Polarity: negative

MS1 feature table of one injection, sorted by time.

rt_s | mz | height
3228 | 592.052 | 3.4e3
3228 | 661.405 | 2.9e3
3228 | 1101.694 | 1.1e3
3230 | 162.954 | 4.7e3
3247 | 290.944 | 1.5e3
3256 | 160.957 | 7.4e3
3256 | 329.699 | 1.8e3
3275 | 1106.545 | 3.6e3
3278 | 1109.546 | 1.2e3
3278 | 659.372 | 1.0e3
3289 | 632.320 | 2.2e3
3292 | 703.301 | 1.1e3
3295 | 162.954 | 4.3e3
3295 | 1320.660 | 1.7e3
3301 | 504.311 | 1.0e3
3303 | 564.332 | 1.5e4
3303 | 174.052 | 1.9e3
3306 | 160.957 | 6.8e3
3309 | 418.905 | 1.2e3
3314 | 835.358 | 2.6e3
3317 | 738.297 | 1.6e3
3334 | 394.976 | 1.8e3
3337 | 330.980 | 4.2e3
3345 | 657.258 | 1.7e3
3345 | 1137.664 | 1.2e3
3351 | 462.911 | 5.3e3
3351 | 679.403 | 1.1e3
3353 | 551.256 | 2.1e3
3356 | 715.514 | 1.5e3
3359 | 621.429 | 1.1e3
3362 | 712.494 | 2.2e3
3364 | 464.908 | 2.5e3
3367 | 619.423 | 1.2e4
3370 | 687.411 | 1.7e3
3370 | 687.580 | 1.3e3
3373 | 738.510 | 3.3e3
3373 | 549.259 | 3.1e3
3373 | 728.275 | 2.6e3
3375 | 437.666 | 1.8e3
3378 | 678.400 | 2.6e3
3378 | 793.389 | 1.6e3
3381 | 375.294 | 3.2e3
3381 | 714.510 | 3.2e3
3387 | 826.563 | 3.2e3
3389 | 384.079 | 1.3e3
3394 | 1041.644 | 3.0e3
3394 | 661.385 | 1.7e3
3395 | 831.506 | 2.3e3
3397 | 223.040 | 1.4e4
3399 | 195.045 | 4.7e3
3399 | 267.058 | 4.5e3
3400 | 1097.395 | 1.2e4
3400 | 267.073 | 6.6e3
3400 | 224.043 | 4.0e3
3400 | 267.050 | 4.0e3
3402 | 251.035 | 1.5e4
3402 | 265.284 | 7.4e3
3402 | 833.358 | 6.9e3
3402 | 597.360 | 3.3e3
3402 | 267.054 | 2.7e3
3403 | 267.076 | 4.7e3
3403 | 511.014 | 4.6e3
3405 | 268.868 | 8.2e3
3405 | 224.048 | 7.5e3
3405 | 943.318 | 7.2e3
3405 | 680.063 | 6.6e3
3405 | 305.040 | 5.7e3
3405 | 617.064 | 3.5e3
3406 | 823.096 | 8.2e3
3406 | 597.062 | 6.2e3
3406 | 509.017 | 6.1e3
3406 | 403.041 | 5.7e3
3406 | 267.075 | 5.0e3
3406 | 348.990 | 4.7e3
3406 | 267.083 | 3.1e3
3408 | 491.030 | 9.7e3
3408 | 126.022 | 7.9e3
3408 | 684.163 | 5.3e3
3408 | 648.202 | 5.0e3
3408 | 376.177 | 4.6e3
3409 | 841.489 | 1.1e4
3409 | 267.079 | 3.4e3
3409 | 267.045 | 2.0e3
3413 | 267.080 | 1.8e3
3416 | 412.996 | 1.9e3
3427 | 528.902 | 1.1e3
3429 | 698.218 | 1.7e3
3429 | 571.074 | 1.0e3
3432 | 442.927 | 1.1e3
3435 | 287.953 | 1.3e3
3435 | 565.336 | 1.3e3
3435 | 530.899 | 1.2e3
3438 | 568.074 | 5.7e3
3438 | 661.406 | 2.8e3
3438 | 266.965 | 1.2e3
3443 | 438.933 | 1.8e3
3446 | 354.938 | 3.3e3
3449 | 1136.668 | 1.4e3
3449 | 290.944 | 1.2e3
3452 | 264.968 | 1.8e3
3455 | 697.215 | 4.4e3
3458 | 440.929 | 2.2e3
3461 | 348.921 | 3.2e3
3461 | 417.094 | 2.2e3
3467 | 329.699 | 1.6e3
3470 | 220.959 | 1.4e4
3470 | 1213.682 | 3.0e3
3470 | 422.925 | 1.2e3
3475 | 380.129 | 3.8e3
3475 | 174.052 | 1.6e3
3478 | 207.060 | 6.1e3
3478 | 464.909 | 2.3e3
3478 | 447.135 | 2.1e3
3481 | 460.915 | 3.9e3
3484 | 416.908 | 1.2e3
3487 | 590.056 | 5.0e3
3487 | 570.070 | 3.9e3
3487 | 356.935 | 2.1e3
3487 | 221.963 | 1.3e3
3487 | 658.043 | 1.2e3
3487 | 285.207 | 1.0e3
3490 | 444.091 | 1.1e3
3495 | 639.288 | 2.8e3
3495 | 387.287 | 1.2e3
3498 | 1049.297 | 3.0e3
3498 | 1042.649 | 1.9e3
3498 | 1320.663 | 1.7e3
3498 | 437.667 | 1.7e3
3498 | 878.338 | 1.3e3
3498 | 866.305 | 1.3e3
3501 | 1147.700 | 9.1e3
3503 | 728.388 | 2.3e3
3506 | 719.197 | 1.6e3
3506 | 109.481 | 1.0e3
3515 | 727.385 | 5.6e3
3515 | 591.059 | 1.3e3
3524 | 278.918 | 1.0e3
3538 | 1322.660 | 1.1e3
3541 | 649.368 | 1.7e3
3547 | 1319.659 | 1.8e3
3552 | 592.053 | 3.1e3
3552 | 299.093 | 1.5e3
3552 | 322.124 | 1.4e3
3561 | 523.293 | 2.5e3
3566 | 350.099 | 1.5e3
3572 | 1041.647 | 2.8e3
3572 | 321.211 | 1.1e3
3575 | 1137.540 | 4.2e3
3578 | 474.287 | 1.6e3
3584 | 609.395 | 1.2e3
3587 | 687.411 | 3.2e3
3589 | 473.284 | 5.6e3
3592 | 794.393 | 1.4e3
3595 | 219.966 | 2.3e3
3601 | 304.113 | 3.2e3
3601 | 1178.438 | 1.2e3
3603 | 360.276 | 4.5e3
3603 | 534.241 | 1.6e3
3609 | 785.484 | 1.2e3
3609 | 443.282 | 1.0e3
3609 | 945.325 | 1.0e3
3615 | 667.284 | 6.4e3
3621 | 621.430 | 2.1e3
3621 | 1321.660 | 1.8e3
3621 | 688.415 | 1.4e3
3633 | 922.530 | 1.2e3
3636 | 160.957 | 7.7e3
3636 | 793.389 | 2.9e3
3636 | 795.389 | 1.6e3
3645 | 784.481 | 2.2e3
3648 | 1145.623 | 1.2e3
3660 | 380.977 | 1.4e4
3660 | 444.974 | 7.3e3
3660 | 761.470 | 1.2e3
3663 | 431.172 | 3.7e3
3663 | 605.138 | 1.8e3
3669 | 594.411 | 1.6e3
3671 | 368.977 | 1.4e3
3671 | 661.387 | 1.3e3
3681 | 551.337 | 2.1e3
3690 | 281.082 | 5.1e3
3695 | 721.368 | 1.2e4
3695 | 668.255 | 2.3e3
3695 | 681.300 | 2.1e3
3695 | 789.357 | 2.0e3
3695 | 675.362 | 1.9e3
3695 | 895.334 | 9.9e2
3704 | 520.218 | 1.7e3
3707 | 593.408 | 4.3e3
3707 | 1099.689 | 3.6e3
3707 | 835.360 | 2.7e3
3710 | 882.512 | 1.1e3
3712 | 595.291 | 1.2e3
3715 | 293.178 | 5.9e3
3715 | 1051.295 | 2.1e3
3721 | 865.302 | 2.5e3
3721 | 463.235 | 1.8e3
3724 | 536.256 | 1.4e3
3727 | 593.275 | 6.2e3
3727 | 362.292 | 3.6e3
3727 | 592.364 | 2.2e3
3727 | 665.398 | 1.3e3
3729 | 521.277 | 3.5e3
3729 | 881.508 | 2.1e3
3729 | 653.304 | 1.0e3
3750 | 721.369 | 2.3e3
3754 | 507.390 | 1.6e3
3754 | 595.292 | 1.1e3
3759 | 791.500 | 1.1e3
3769 | 507.298 | 3.2e3
3772 | 162.954 | 5.3e3
3775 | 749.289 | 1.1e4
3775 | 855.268 | 7.9e3
3775 | 340.651 | 5.4e3
3775 | 671.272 | 3.3e3
3775 | 227.102 | 2.6e3
3775 | 984.410 | 2.0e3
3775 | 518.255 | 1.6e3
3775 | 817.278 | 1.3e3
3775 | 715.224 | 1.2e3
3775 | 923.256 | 1.1e3
3775 | 551.239 | 9.7e2
3784 | 207.060 | 6.9e3
3784 | 768.450 | 1.6e3
3805 | 449.256 | 1.9e3
3805 | 462.251 | 1.2e3
3814 | 542.252 | 3.8e3
3814 | 277.218 | 2.8e3
3814 | 716.215 | 1.3e3
3814 | 694.235 | 9.9e2
3817 | 552.260 | 2.1e3
3820 | 417.229 | 2.2e3
3820 | 872.533 | 1.3e3
3828 | 831.508 | 9.5e3
3828 | 958.488 | 1.0e3
3834 | 821.547 | 3.1e3
3834 | 710.266 | 1.6e3
3834 | 1145.622 | 1.1e3
3837 | 739.515 | 9.2e3
3837 | 553.253 | 1.3e3
3840 | 728.277 | 2.9e3
3840 | 829.326 | 2.4e3
3845 | 160.957 | 7.9e3
3845 | 162.954 | 5.1e3
3845 | 832.511 | 4.5e3
3848 | 431.185 | 1.3e3
3854 | 483.274 | 4.5e3
3857 | 723.385 | 2.1e3
3869 | 474.264 | 9.5e3
3869 | 679.404 | 4.1e3
3869 | 1050.300 | 2.3e3
3869 | 822.553 | 1.4e3
3878 | 540.333 | 1.1e3
3884 | 713.500 | 7.8e3
3884 | 1065.557 | 6.9e3
3884 | 886.514 | 1.1e3
3894 | 430.975 | 1.5e4
3894 | 494.972 | 6.2e3
3900 | 447.240 | 5.3e3
3900 | 989.641 | 1.1e3
3900 | 830.330 | 9.9e2
3903 | 160.957 | 7.5e3
3905 | 656.397 | 1.8e3
3909 | 806.500 | 2.3e3
3909 | 751.409 | 9.8e2
3911 | 987.634 | 6.0e3
3911 | 222.957 | 2.2e3
3911 | 780.485 | 1.7e3
3911 | 934.487 | 1.3e3
3911 | 730.534 | 1.3e3
3911 | 794.394 | 1.2e3
3917 | 459.204 | 4.0e3
3917 | 789.504 | 3.1e3
3917 | 633.170 | 1.5e3
3920 | 549.260 | 1.1e4
3923 | 505.283 | 2.7e3
3923 | 293.177 | 1.2e3
3926 | 607.388 | 1.5e3
3936 | 595.292 | 1.2e4
3936 | 162.954 | 4.8e3
3936 | 694.435 | 1.8e3
3945 | 450.318 | 1.3e3
3954 | 447.241 | 1.4e4
3954 | 663.452 | 6.2e3
3954 | 469.223 | 1.5e3
3960 | 449.314 | 6.1e3
3960 | 933.514 | 3.3e3
3969 | 740.525 | 2.3e3
3972 | 164.951 | 9.9e2
3975 | 895.555 | 1.4e3
3978 | 678.401 | 9.9e3
3981 | 827.569 | 1.3e4
3981 | 520.270 | 5.9e3
3984 | 783.504 | 1.5e3
3987 | 446.256 | 5.9e3
3993 | 715.515 | 1.4e4
3993 | 729.531 | 5.5e3
3993 | 800.550 | 4.0e3
3993 | 828.572 | 3.3e3
3993 | 988.637 | 3.2e3
3993 | 222.957 | 2.3e3
3993 | 804.510 | 2.1e3
3993 | 606.412 | 1.5e3
3993 | 934.486 | 1.4e3
3993 | 1156.866 | 1.4e3
3996 | 936.484 | 1.1e3
3996 | 413.285 | 9.8e2
3999 | 160.957 | 6.8e3
3999 | 433.261 | 5.1e3
4002 | 605.409 | 4.0e3
4005 | 220.960 | 1.2e4
4005 | 974.585 | 1.0e3
4008 | 207.060 | 5.6e3
4008 | 720.450 | 1.6e3
4008 | 895.551 | 1.4e3
4008 | 872.532 | 1.2e3
4008 | 1042.796 | 1.1e3
4010 | 806.579 | 1.7e3
4013 | 544.268 | 1.5e4
4013 | 279.233 | 1.1e4
4013 | 238.140 | 4.9e3
4013 | 718.233 | 4.2e3
4013 | 612.256 | 2.9e3
4013 | 696.252 | 2.7e3
4013 | 158.761 | 2.4e3
4013 | 825.393 | 2.1e3
4013 | 953.571 | 1.8e3
4013 | 847.377 | 1.2e3
4013 | 816.541 | 1.0e3
4016 | 673.424 | 2.2e3
4016 | 973.582 | 1.9e3
4018 | 446.257 | 3.5e3
4018 | 623.279 | 1.7e3
4021 | 780.467 | 1.6e3
4024 | 927.576 | 9.8e2
4031 | 433.261 | 3.0e3
4034 | 559.315 | 1.4e4
4034 | 733.281 | 1.7e3
4034 | 1089.808 | 1.4e3
4034 | 513.309 | 1.0e3
4034 | 1068.813 | 9.8e2
4047 | 716.518 | 3.2e3
4047 | 693.454 | 2.3e3
4050 | 635.360 | 2.7e3
4056 | 453.273 | 2.2e3
4059 | 728.528 | 1.2e4
4059 | 555.132 | 9.3e3
4059 | 894.554 | 3.0e3
4059 | 1088.806 | 1.7e3
4059 | 766.544 | 1.1e3
4059 | 1157.869 | 1.0e3
4061 | 409.238 | 1.0e3
4068 | 502.297 | 1.6e3
4068 | 505.260 | 1.0e3
4071 | 736.284 | 2.6e3
4071 | 630.306 | 2.5e3
4074 | 279.234 | 2.9e3
4074 | 433.261 | 2.0e3
4074 | 718.235 | 1.5e3
4074 | 696.253 | 1.4e3
4074 | 720.232 | 1.1e3
4074 | 825.395 | 1.0e3
4076 | 544.269 | 5.4e3
4076 | 238.141 | 2.0e3
4087 | 702.512 | 8.3e3
4087 | 566.349 | 4.6e3
4087 | 782.501 | 3.1e3
4087 | 1044.812 | 2.5e3
4089 | 220.959 | 1.1e4
4089 | 818.523 | 4.4e3
4089 | 825.554 | 3.8e3
4089 | 1000.534 | 1.9e3
4089 | 357.257 | 1.3e3
4089 | 796.516 | 1.1e3
4092 | 480.972 | 7.3e3
4092 | 544.968 | 3.8e3
4092 | 297.154 | 1.6e3
4092 | 694.457 | 1.0e3
4098 | 650.407 | 3.0e3
4098 | 895.554 | 1.4e3
4098 | 568.365 | 1.3e3
4098 | 625.276 | 1.1e3
4101 | 741.532 | 1.2e3
4110 | 220.959 | 1.1e4
4110 | 660.427 | 1.6e3
4110 | 757.606 | 1.3e3
4110 | 865.517 | 1.1e3
4116 | 993.608 | 1.0e3
4131 | 817.520 | 1.0e4
4131 | 807.505 | 1.1e3
4134 | 714.298 | 2.2e3
4134 | 861.484 | 2.0e3
4134 | 895.531 | 1.7e3
4137 | 824.550 | 7.4e3
4137 | 215.623 | 2.4e3
4137 | 651.216 | 2.1e3
4137 | 449.256 | 1.3e3
4137 | 521.215 | 1.2e3
4137 | 823.563 | 1.1e3
4140 | 453.227 | 6.2e3
